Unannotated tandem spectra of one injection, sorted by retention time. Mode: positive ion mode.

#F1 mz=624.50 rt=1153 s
large at m/z 341.3036 342.3036 355.0692 503.2504 546.3519 562.3248 563.3237 583.3225 610.1826.
small at m/z 564.3267 611.1823 612.1769 613.1984 620.2842.

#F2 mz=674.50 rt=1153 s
large at m/z 184.0726 429.0826 503.2421 562.3242 563.3256.
small at m/z 341.0206 524.3623 546.3471 564.3291 657.3483 658.4673 659.4666 664.4135 665.4286.

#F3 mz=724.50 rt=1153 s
large at m/z 184.0728 562.3260 703.5732 704.5732.
small at m/z 185.0751 503.2542 563.3305 564.3332 682.4510 702.5152 705.5768 712.1996.

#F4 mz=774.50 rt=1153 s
large at m/z 184.0739 562.3285 563.3305 756.5555 757.5541 758.5665 760.5891 761.5939 768.5772.
small at m/z 503.2574 546.3564 758.2136 759.5829 762.5888.

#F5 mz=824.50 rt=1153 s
large at m/z 184.0733 546.3551 562.3287 563.3290 806.5729 807.5772 808.5828 810.6072.
small at m/z 804.5605 811.6197 812.6249 818.5111 820.5245 822.5448.

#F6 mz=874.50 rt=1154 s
large at m/z 546.3549 547.3547 562.3288 563.3320.
small at m/z 284.3339 503.2538 548.3631 564.3290 565.3256 854.5619 855.6039 856.5726 857.5635 872.5169.

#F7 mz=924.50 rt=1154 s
large at m/z 546.3476 562.3248 563.3264.
small at m/z 503.2456 547.3462 564.3277 565.3143 902.0464 903.5201 904.0339 918.0200 919.9883 922.0032 924.5136.

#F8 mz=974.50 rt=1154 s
large at m/z 562.3277 563.3267.
small at m/z 503.2473 546.3500 547.3373 558.2548 564.3239 694.3708 955.0773 957.5803 962.1682 963.5735 964.5555.

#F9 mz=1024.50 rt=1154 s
large at m/z 524.3715 546.3548 562.3277 563.3289.
small at m/z 184.0716 503.2466 525.3716 564.3278 1005.6356 1006.5514 1007.5751 1009.5405 1016.4815 1018.9444.

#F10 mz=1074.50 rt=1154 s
large at m/z 562.3254 563.3313 1069.7139 1070.7179.
small at m/z 503.2570 546.3434 547.3433 564.3268 1050.7426 1051.6432 1063.3195 1065.8400 1068.6381 1071.7162.

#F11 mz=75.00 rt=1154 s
large at m/z 59.0502.
small at m/z 53.0019 55.0539 56.0485 60.0455 60.0809 61.0294 70.0682.

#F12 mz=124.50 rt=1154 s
large at m/z 58.0647 59.0485 65.0378 118.0846 121.0276.
small at m/z 59.0714 73.0631 93.0317 106.0649 109.0784 114.0891 119.0871 120.0831 122.0964.

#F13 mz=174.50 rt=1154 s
large at m/z 149.0219 158.1520.
small at m/z 65.0383 107.0468 117.0625 121.0272 135.0403 135.0953 150.0253 151.0290 157.0934 158.0990 159.1563 163.0379.

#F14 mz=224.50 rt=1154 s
large at m/z 149.0248.
small at m/z 119.0490 121.0296 129.0704 133.1019 150.0300 159.0665 165.0619 203.1424 205.1591 217.1121 219.1787 220.1852 222.1114.

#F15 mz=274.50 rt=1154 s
large at m/z 149.0220.
small at m/z 150.0260 205.0854.

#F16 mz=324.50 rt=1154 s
large at m/z 147.0799 301.1420 304.3014 305.2451 317.1123.
small at m/z 59.0587 149.0222 163.0762 240.2710 279.1557 279.2320 302.1479 318.1190 319.1177.

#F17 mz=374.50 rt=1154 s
large at m/z 129.0167 149.0228 185.0803 259.1518 356.3840 361.2191.
small at m/z 111.0059 139.0030 163.0752 186.0823 260.1532 299.1563 355.2811 357.3989.

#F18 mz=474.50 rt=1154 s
large at m/z 341.3070 342.3098.
small at m/z 104.1059 147.0667 184.0732 221.0845 341.0187 342.0140 429.0930 445.1217 446.1183 452.3141 464.3137 469.1994.

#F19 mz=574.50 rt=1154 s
large at m/z 503.2540 562.3266 563.3304 564.3297.
small at m/z 162.9558 184.0735 341.3050 504.2560 505.2533 524.3706 565.3247.

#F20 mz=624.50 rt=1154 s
large at m/z 341.3043 342.3072 355.0688 546.3503 562.3261 563.3276 565.3176 583.3231 610.1824 613.2003.
small at m/z 503.2504 584.3225 611.1838 612.1796.

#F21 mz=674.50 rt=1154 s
large at m/z 184.0722 503.2523 562.3229 563.3280.
small at m/z 341.0180 355.0694 383.2020 399.1820 429.0875 524.3729 546.3602 658.4805 661.2805 661.3751.

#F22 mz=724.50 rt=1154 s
large at m/z 184.0748 562.3245 703.5765 704.5788.
small at m/z 185.0760 503.2555 563.3252 564.3348 682.4547 702.4996 705.5811 714.1898 718.5392 719.5691.

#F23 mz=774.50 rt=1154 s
large at m/z 184.0735 562.3290 563.3373 756.5612 758.5658 760.5876 761.5917.
small at m/z 503.2567 757.5668 758.2239 759.5886 768.5908 769.5775 772.6029.

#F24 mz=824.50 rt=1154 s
large at m/z 184.0726 562.3260 563.3310 806.5702 807.5747 808.5728 810.5974 811.6075.
small at m/z 503.2552 546.3516 564.3329 812.6165 817.4349 822.5338.

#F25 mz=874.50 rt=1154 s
large at m/z 546.3518 562.3243 563.3263.
small at m/z 284.3296 503.2547 504.2424 547.3544 564.3309 798.5114 850.5448 855.5734 856.5612 867.4514 869.5180.

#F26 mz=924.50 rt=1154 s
large at m/z 546.3522 562.3262 563.3351.
small at m/z 503.2580 547.3533 564.3245 565.3279 908.2511 908.5524 916.0311 918.0251 919.9948 920.5052 921.9702.

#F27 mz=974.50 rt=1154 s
large at m/z 562.3287 563.3247.
small at m/z 503.2541 546.3539 547.3474 564.3246 565.3396 961.9901 962.5295 963.5985 964.5811 964.6557 965.5542 969.3150.

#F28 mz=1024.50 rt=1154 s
large at m/z 524.3752 562.3314 563.3307.
small at m/z 184.0753 503.2530 525.3724 546.3567 564.3254 1006.9757 1011.9051 1014.4285 1017.7009 1017.9623 1019.9861.

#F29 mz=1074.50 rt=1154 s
large at m/z 562.3270 563.3263 1069.7124 1070.7041.
small at m/z 546.3493 564.3269 1050.7205 1051.6520 1053.9309 1060.7053 1062.3945 1067.8630 1069.8894 1071.7317.

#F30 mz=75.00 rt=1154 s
large at m/z 59.0498.
small at m/z 53.0031 58.0297 60.0483 61.0294 69.0454.

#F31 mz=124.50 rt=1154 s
large at m/z 58.0643 59.0482 65.0373 93.0319 118.0853 121.0270.
small at m/z 59.0694 66.0395 73.0639 77.0371 80.0244 109.0115 119.0903 122.0321.

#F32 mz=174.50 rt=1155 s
large at m/z 149.0240 150.0267 158.1552.
small at m/z 65.0391 66.0434 107.0502 121.0296 122.0320 131.0877 135.0463 135.1079 147.1024 151.0296 162.1146.

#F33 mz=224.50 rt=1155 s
large at m/z 149.0245.
small at m/z 57.0701 65.0382 119.0891 121.0293 150.0262 159.0656 205.1581 206.1607 217.1117 220.1832.

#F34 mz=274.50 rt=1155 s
large at m/z 149.0219.
small at m/z 57.0696 121.0276 150.0258 205.0854.

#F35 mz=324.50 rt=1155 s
large at m/z 301.1400 304.2986 305.2491 317.1170 318.1196.
small at m/z 91.0541 131.0841 133.0967 147.0785 149.0230 279.2302 302.1450 312.3272 319.1127.

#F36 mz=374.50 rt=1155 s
large at m/z 129.0181 149.0235 185.0800 259.1519 356.3861 361.2211.
small at m/z 139.0006 163.0730 186.0852 287.1503 355.0778 355.2792 362.2261 369.2412.

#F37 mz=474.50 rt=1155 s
large at m/z 341.0183 341.3073 342.3080 445.1231.
small at m/z 184.0738 207.0335 221.0838 342.0232 369.1256 429.0898 430.0967 447.1217 464.3138 469.2039.

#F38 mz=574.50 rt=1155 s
large at m/z 503.2499 562.3229 563.3281 564.3259.
small at m/z 162.9541 184.0719 301.1385 317.1134 341.3049 504.2555 505.2534 524.3693 565.3236.

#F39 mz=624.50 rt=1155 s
large at m/z 341.3036 342.3084 355.0703 562.3263 563.3279 583.3203 610.1833 611.1834 613.1938.
small at m/z 503.2528 546.3527 565.3137 584.3271 620.2833.

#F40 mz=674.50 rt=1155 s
large at m/z 184.0743 429.0909 546.3571 562.3282 563.3315.
small at m/z 341.0237 383.2088 399.1773 503.2609 564.3295 658.4752 661.2864 665.4460 670.5021.

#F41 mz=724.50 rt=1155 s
large at m/z 184.0741 562.3332 703.5805 704.5834.
small at m/z 185.0775 503.2578 563.3332 564.3358 682.4689 702.5202 702.5787 705.5865 707.4378 718.5621.

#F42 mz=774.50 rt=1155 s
large at m/z 184.0728 562.3237 756.5505 758.5737 760.5879 761.5845.
small at m/z 503.2514 563.3381 757.5664 759.5688 762.5995 768.5698 770.1511 772.5795.

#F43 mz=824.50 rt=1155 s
large at m/z 184.0728 562.3276 806.5696 807.5717 808.5706 810.5909 811.5953.
small at m/z 503.2577 546.3529 563.3266 800.5543 812.6216 820.5324 822.5368.

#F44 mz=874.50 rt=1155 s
large at m/z 546.3557 562.3279 563.3290.
small at m/z 284.3297 503.2544 547.3567 556.4836 564.3274 855.5776 856.5795 857.5204 859.6019 870.0938 871.5526.

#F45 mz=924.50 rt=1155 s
large at m/z 562.3288 563.3293.
small at m/z 503.2517 546.3565 564.3263 904.0345 908.2324 914.5906 918.4777 919.5433 919.9602 920.5195 921.5086 922.0142.

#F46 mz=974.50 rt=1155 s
large at m/z 562.3307 563.3298.
small at m/z 503.2600 546.3514 564.3289 676.4018 741.5521 803.4514 950.7344 954.4674 957.5131 963.5441 964.5787 966.5231.

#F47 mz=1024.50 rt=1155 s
large at m/z 524.3673 562.3284 563.3337.
small at m/z 503.2519 525.3774 546.3430 564.3332 636.2707 1004.9805 1007.6047 1009.5721 1011.8842 1019.9963 1020.7127.

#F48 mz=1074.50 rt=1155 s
large at m/z 562.3309 563.3285 1069.7208 1070.7180.
small at m/z 503.2502 524.3849 546.3505 564.3243 1050.7438 1051.3425 1051.6307 1067.8644 1068.8513 1071.7135.

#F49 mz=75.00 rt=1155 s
large at m/z 59.0482.
small at m/z 53.0017 60.0508 61.0270 65.0380 69.0442.

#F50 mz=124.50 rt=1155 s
large at m/z 58.0640 59.0485 65.0373 93.0319 118.0849 121.0286.
small at m/z 59.0718 66.0399 73.0629 79.0541 80.0245 108.0251 122.0311 122.0966.

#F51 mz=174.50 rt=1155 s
large at m/z 149.0245 150.0269 158.1556.
small at m/z 65.0389 107.0493 115.0590 118.0761 121.0294 135.0462 151.0316 157.0831 159.0779 162.1122 170.0962.

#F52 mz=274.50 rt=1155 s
large at m/z 149.0218.
small at m/z 121.0281 150.0257 205.0857.

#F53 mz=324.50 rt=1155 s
large at m/z 301.1423 317.1163 318.1177.
small at m/z 147.0791 149.0229 279.2340 297.2413 302.1436 304.2996 305.2512 307.2514 311.2418 319.1171 319.2247.

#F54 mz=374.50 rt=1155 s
large at m/z 129.0176 149.0237 185.0803 259.1561 356.3871 361.2221.
small at m/z 111.0059 139.0011 163.0771 186.0844 260.1562 355.0729 355.2867 362.2275.

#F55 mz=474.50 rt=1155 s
large at m/z 341.0178 341.3056 342.3099 429.0863 445.1241.
small at m/z 104.1079 147.0653 184.0730 281.0554 342.0165 343.0245 369.1250 447.1250 464.3223.

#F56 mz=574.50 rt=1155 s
large at m/z 341.3030 503.2514 562.3240 563.3286 564.3246.
small at m/z 162.9546 301.1397 317.1126 318.1176 403.1432 504.2550 505.2523 565.3210 566.3170.

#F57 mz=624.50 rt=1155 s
large at m/z 341.3062 342.3086 355.0744 546.3515 562.3310 563.3350 583.3259 610.1851 611.1871 613.2032.
small at m/z 503.2545 565.3178 584.3297 612.1898.

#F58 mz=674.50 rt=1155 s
large at m/z 184.0743 429.0913 562.3293 563.3372.
small at m/z 383.2082 431.0908 503.2570 546.3614 564.3358 651.4327 658.4865 662.2766 663.2774 663.4195.

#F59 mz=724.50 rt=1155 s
large at m/z 184.0736 562.3276 703.5753 704.5803.
small at m/z 185.0772 503.2538 563.3286 564.3257 682.4590 701.5648 702.5109 705.5833 722.5217.

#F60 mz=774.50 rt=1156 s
large at m/z 184.0728 562.3242 756.5547 758.2333 758.5644 760.5814 761.5856 768.5825.
small at m/z 503.2505 563.3265 757.5622 759.5757 762.5873 766.5418.

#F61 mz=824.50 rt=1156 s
large at m/z 184.0730 562.3253 563.3212 806.5703 807.5682 808.5725 810.6006 811.5778.
small at m/z 546.3524 564.3300 804.5911 809.5785 812.6033 822.5439.

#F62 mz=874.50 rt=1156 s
large at m/z 284.3320 546.3575 562.3331 563.3328.
small at m/z 503.2627 547.3557 564.3361 650.4725 851.6628 854.5708 855.5726 867.5173 869.5595 872.5217.

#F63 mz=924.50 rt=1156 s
large at m/z 562.3322 563.3362 919.5372.
small at m/z 503.2579 546.3593 547.3492 564.3336 907.8662 908.2890 918.0260 921.4894 921.5518 922.0095 924.5122.

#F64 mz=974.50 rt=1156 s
large at m/z 562.3295 563.3309.
small at m/z 503.2545 504.2487 546.3561 564.3241 565.3199 950.7227 962.1724 963.0022 963.5717 964.5599 965.3947 966.5804.

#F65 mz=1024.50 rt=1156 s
large at m/z 524.3637 562.3253 563.3312.
small at m/z 503.2486 525.3777 546.3594 564.3252 741.5265 1001.9398 1003.4507 1006.6789 1007.5889 1014.2029 1016.7050.

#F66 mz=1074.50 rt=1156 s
large at m/z 562.3237 563.3298 1069.7242.
small at m/z 503.2574 546.3482 564.3242 565.3257 677.2433 1051.8931 1052.3312 1053.6920 1053.9165 1070.7147 1071.7036.

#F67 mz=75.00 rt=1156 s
large at m/z 59.0487.
small at m/z 53.0020 60.0500 61.0250 69.0451 72.0789.

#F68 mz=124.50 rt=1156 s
large at m/z 58.0651 59.0487 65.0379 93.0321 118.0857 121.0291.
small at m/z 55.0532 59.0711 66.0409 72.0801 77.0380 80.0252 109.0158 122.0308.

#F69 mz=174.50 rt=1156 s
large at m/z 149.0250 150.0287 158.1556.
small at m/z 65.0393 102.0921 121.0282 122.0331 135.0454 155.0813 157.0956 158.0971 163.0415 170.0999.

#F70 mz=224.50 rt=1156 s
large at m/z 149.0221.
small at m/z 65.0376 121.0273 150.0253 205.1574.

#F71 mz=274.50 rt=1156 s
large at m/z 149.0224 150.0257.
small at m/z 57.0704 121.0292 205.0857.

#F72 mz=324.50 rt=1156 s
large at m/z 301.1426 317.1169 318.1216.
small at m/z 91.0553 147.0816 149.0242 163.0780 279.2311 297.2466 302.1465 304.3020 305.2480 307.2575 319.1121.

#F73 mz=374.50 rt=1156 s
large at m/z 129.0193 149.0241 185.0818 259.1557 356.3879 361.2209.
small at m/z 111.0068 129.0542 139.0036 163.0760 186.0854 260.1622 355.2898 362.2313.

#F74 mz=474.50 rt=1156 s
large at m/z 184.0722 341.3043 342.3100 445.1161.
small at m/z 147.0645 207.0300 221.0832 341.0176 342.0164 343.0230 369.1224 429.0896 453.3240 469.1959.

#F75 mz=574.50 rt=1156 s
large at m/z 301.1398 317.1142 341.3044 503.2526 562.3243 563.3293 564.3265.
small at m/z 162.9536 302.1421 318.1172 504.2555 505.2522 524.3653 565.3253.

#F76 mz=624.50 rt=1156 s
large at m/z 341.3082 342.3113 355.0694 562.3289 583.3284 610.1867.
small at m/z 503.2563 546.3537 563.3318 565.3183 584.3325 611.1923 612.1816 613.2103.

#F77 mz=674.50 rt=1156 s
large at m/z 184.0747 355.0706 383.2065 399.1841 429.0935 546.3546 562.3267 563.3347 564.3296 661.2769.
small at m/z 651.4067 658.3522 664.4634 674.5056.

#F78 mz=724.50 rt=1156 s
large at m/z 184.0736 562.3271 703.5778 704.5779.
small at m/z 185.0762 503.2596 563.3324 564.3287 682.4529 705.5795 706.5839 710.1855 712.1853 722.5168.

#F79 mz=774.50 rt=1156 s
large at m/z 184.0723 562.3231 756.5497 758.5623 760.5821 761.5840.
small at m/z 563.3309 757.5687 758.2184 759.2208 759.5677 762.5887 768.5853 769.5804.

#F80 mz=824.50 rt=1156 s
large at m/z 184.0723 562.3245 806.5709 807.5687 808.5626 810.5933 811.5986.
small at m/z 546.3545 563.3348 812.6145 816.5331 817.6450 820.5267 822.5494.

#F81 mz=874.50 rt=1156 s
large at m/z 284.3335 546.3614 562.3328 563.3298 854.5723.
small at m/z 503.2529 741.5385 850.5853 855.5601 862.5173 864.6092 869.5628 871.5401 872.5742.

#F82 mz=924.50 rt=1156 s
large at m/z 562.3245 563.3333.
small at m/z 284.3321 503.2466 546.3577 564.3306 905.0528 906.2460 907.2498 917.9995 919.5127 920.5339 921.5538 921.9953.

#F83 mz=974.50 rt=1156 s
large at m/z 562.3227 563.3300 963.5710.
small at m/z 503.2540 564.3376 688.3916 916.1887 951.7070 958.1453 960.1500 962.1504 964.5739 966.2372 966.5554.

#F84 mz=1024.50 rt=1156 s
large at m/z 524.3653 562.3243 563.3300.
small at m/z 503.2497 546.3440 564.3369 974.1279 1006.6748 1009.5201 1010.7069 1011.9554 1014.3153 1016.7029 1022.5516.

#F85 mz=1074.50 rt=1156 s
large at m/z 562.3288 563.3354 1069.7200 1070.7333.
small at m/z 503.2566 546.3581 920.0326 1050.5696 1051.6213 1052.5983 1053.9597 1055.0024 1066.8772 1068.7715.

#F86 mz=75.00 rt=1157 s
large at m/z 59.0501.
small at m/z 53.0028 56.0496 60.0478 61.0288 69.0453 70.0664.

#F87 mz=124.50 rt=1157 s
large at m/z 65.0395 93.0342 118.0870 121.0301.
small at m/z 58.0662 59.0499 59.0731 66.0425 73.0664 80.0267 108.0791 122.0330.

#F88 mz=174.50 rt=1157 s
large at m/z 121.0296 149.0241 150.0273.
small at m/z 65.0390 66.0414 93.0341 107.0509 122.0330 135.0438 151.0286 158.1544 159.0827.

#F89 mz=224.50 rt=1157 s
large at m/z 149.0236.
small at m/z 65.0378 121.0285 150.0272 205.1581.

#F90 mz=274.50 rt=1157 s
large at m/z 149.0209 150.0245.
small at m/z 57.0689 121.0271 205.0849.

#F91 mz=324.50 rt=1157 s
large at m/z 301.1429 317.1157 318.1190.
small at m/z 147.0824 149.0241 279.1565 279.2332 297.2420 302.1443 304.3032 305.2423 313.2693 319.1141 320.1190.

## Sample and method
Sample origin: Homo sapiens
Mass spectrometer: TripleTOF 5600+
Sample: clinical group: NASH without carcinoma; material: serum; method: SWATH positive mode
Study: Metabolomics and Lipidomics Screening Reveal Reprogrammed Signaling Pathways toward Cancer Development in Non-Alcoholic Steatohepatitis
